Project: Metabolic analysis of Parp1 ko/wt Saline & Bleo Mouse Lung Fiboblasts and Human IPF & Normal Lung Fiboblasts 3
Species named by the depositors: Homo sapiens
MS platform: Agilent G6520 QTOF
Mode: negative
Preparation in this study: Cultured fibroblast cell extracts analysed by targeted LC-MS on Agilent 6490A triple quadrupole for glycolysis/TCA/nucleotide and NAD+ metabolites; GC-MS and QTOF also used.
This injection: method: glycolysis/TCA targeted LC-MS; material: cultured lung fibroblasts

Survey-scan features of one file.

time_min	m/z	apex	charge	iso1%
33.29	250.036	6.2e2	-	-
33.29	707.996	5.7e2	-	-
33.31	176.988	1.0e3	-	-
33.31	724.487	8.0e2	-	-
33.31	223.020	8.0e2	-	-
33.31	211.065	7.1e2	-	-
33.31	242.173	6.7e2	-	-
33.31	225.078	6.2e2	-	-
33.33	284.267	1.5e3	-	-
33.33	303.232	7.1e2	-	-
33.33	249.975	6.2e2	-	-
33.33	142.018	5.9e2	-	-
33.34	227.201	1.5e3	-	-
33.34	757.985	6.1e2	-	-
33.36	171.135	1.4e3	-	-
33.36	293.175	7.3e2	-	-
33.38	174.989	1.0e3	-	-
33.38	174.954	6.7e2	-	-
33.41	225.078	7.2e2	-	-
33.41	151.050	6.2e2	-	-
33.41	316.060	5.9e2	-	-
33.43	176.895	5.9e2	-	-
33.44	968.995	7.4e2	-	-
33.44	199.169	7.2e2	-	-
33.49	173.957	8.2e2	-	-
33.49	116.930	7.8e2	-	-
33.49	329.096	6.1e2	-	-
33.49	262.062	6.0e2	-	-
33.51	271.085	8.0e2	-	-
33.53	263.052	1.4e3	-	-
33.53	121.033	1.1e3	-	-
33.53	112.985	7.9e2	-	-
33.53	723.489	6.4e2	-	-
33.56	208.071	1.3e3	-	-
33.56	347.012	7.5e2	-	-
33.56	293.178	6.7e2	-	-
33.59	142.022	6.1e2	-	-
33.61	286.911	7.2e2	-	-
33.63	253.216	1.2e3	-	-
33.64	274.050	1.5e3	-	-
33.64	1176.229	9.5e2	-	-
33.66	232.922	1.3e3	-	-
33.66	299.003	7.8e2	-	-
33.66	968.999	6.6e2	-	-
33.66	387.012	6.1e2	-	-
33.68	423.088	7.1e2	-	-
33.68	152.931	6.0e2	-	-
33.69	176.987	8.3e2	-	-
33.69	481.961	6.8e2	-	-
33.69	984.994	6.2e2	-	-
33.71	151.054	7.8e2	-	-
33.71	271.084	6.5e2	-	-
33.73	158.081	6.1e2	-	-
33.74	208.071	1.4e3	-	-
33.74	136.930	7.1e2	-	-
33.74	234.002	5.9e2	-	-
33.74	271.153	5.8e2	-	-
33.76	208.069	1.4e3	-	-
33.76	311.168	1.3e3	-	-
33.76	209.067	7.1e2	-	-
33.78	417.070	9.6e2	-	-
33.78	330.916	8.0e2	-	-
33.81	284.266	1.5e3	-	-
33.81	286.912	8.5e2	-	-
33.81	725.503	7.7e2	1	43
33.81	312.906	7.3e2	-	-
33.81	316.060	6.8e2	-	-
33.83	116.971	1.5e3	-	-
33.83	325.016	8.0e2	-	-
33.83	271.087	7.8e2	-	-
33.83	262.062	7.0e2	-	-
33.83	724.984	6.9e2	-	-
33.84	121.035	1.1e3	-	-
33.84	113.020	8.4e2	-	-
33.88	724.484	7.5e2	-	-
33.88	265.144	6.6e2	-	-
33.89	298.999	8.0e2	-	-
33.91	274.053	1.1e3	-	-
33.91	305.019	9.6e2	-	-
33.93	242.177	7.2e2	-	-
33.94	250.038	8.0e2	-	-
33.94	152.934	7.2e2	-	-
33.94	223.024	7.1e2	-	-
33.96	276.050	7.0e2	-	-
33.96	329.091	6.7e2	-	-
33.96	211.063	6.5e2	-	-
33.98	209.070	8.3e2	-	-
33.98	724.494	6.8e2	-	-
33.99	177.038	8.2e2	-	-
33.99	199.170	7.2e2	-	-
34.01	417.069	8.1e2	-	-
34.03	258.920	1.6e3	-	-
34.06	1007.996	9.2e2	-	-
34.06	339.027	7.3e2	-	-
34.06	136.933	7.2e2	-	-
34.06	223.019	6.2e2	-	-
34.06	725.518	5.8e2	-	-
34.08	232.925	1.2e3	-	-
34.08	725.506	6.7e2	1	49
34.08	173.957	6.1e2	-	-
34.08	387.012	6.0e2	-	-
34.08	115.040	6.0e2	-	-
34.08	195.030	5.8e2	-	-
34.09	269.243	7.4e2	-	-
34.09	999.017	6.5e2	-	-
34.11	271.087	6.7e2	-	-
34.14	176.988	1.0e3	-	-
34.14	325.020	7.3e2	-	-
34.18	150.934	9.0e2	-	-
34.19	130.087	5.8e2	-	-
34.23	210.930	1.5e3	-	-
34.23	1008.009	1.2e3	-	-
34.23	305.019	9.2e2	-	-
34.23	209.067	6.8e2	-	-
34.23	858.970	5.8e2	-	-
34.26	143.107	1.4e3	-	-
34.26	121.033	1.1e3	-	-
34.29	269.246	9.0e2	-	-
34.31	305.247	9.1e2	-	-
34.34	840.003	6.5e2	-	-
34.34	113.020	6.3e2	-	-
34.38	299.002	8.6e2	-	-
34.38	209.065	7.0e2	-	-
34.39	152.934	9.0e2	-	-
34.39	724.485	6.6e2	-	-
34.39	757.979	6.4e2	-	-
34.41	171.137	1.6e3	-	-
34.41	121.034	1.1e3	-	-
34.41	265.146	6.4e2	-	-
34.41	223.022	6.3e2	-	-
34.43	284.267	1.4e3	-	-
34.43	242.174	8.7e2	-	-
34.43	262.062	7.8e2	-	-
34.43	1177.232	7.4e2	-	-
34.43	345.005	7.0e2	-	-
34.43	303.233	6.3e2	-	-
34.43	329.090	5.9e2	-	-
34.43	989.016	5.8e2	-	-
34.44	709.945	6.4e2	-	-
34.44	387.017	6.2e2	-	-
34.46	210.933	1.3e3	-	-
34.46	417.069	8.5e2	-	-
34.48	312.910	6.0e2	-	-
34.49	725.519	6.0e2	-	-
34.53	286.912	7.7e2	-	-
34.53	449.098	6.9e2	-	-
34.53	723.482	5.9e2	-	-
34.54	330.917	9.6e2	-	-
34.56	347.009	7.4e2	-	-
34.56	177.040	7.4e2	-	-
34.58	593.974	6.6e2	-	-
34.63	176.990	1.1e3	-	-
34.63	223.017	8.8e2	-	-
34.68	129.092	9.5e2	-	-
34.68	235.177	9.4e2	-	-
34.68	262.064	7.1e2	-	-
34.68	725.516	6.1e2	-	-
34.69	253.216	1.1e3	-	-
34.69	118.972	6.1e2	-	-
34.73	208.068	1.1e3	-	-
34.73	136.930	7.3e2	-	-
34.74	785.977	8.6e2	-	-
34.74	935.969	7.3e2	-	-
34.76	1036.076	5.8e2	-	-
34.78	828.993	5.9e2	-	-
34.79	281.250	1.1e3	-	-
34.83	417.068	7.3e2	-	-
34.84	225.077	6.6e2	-	-
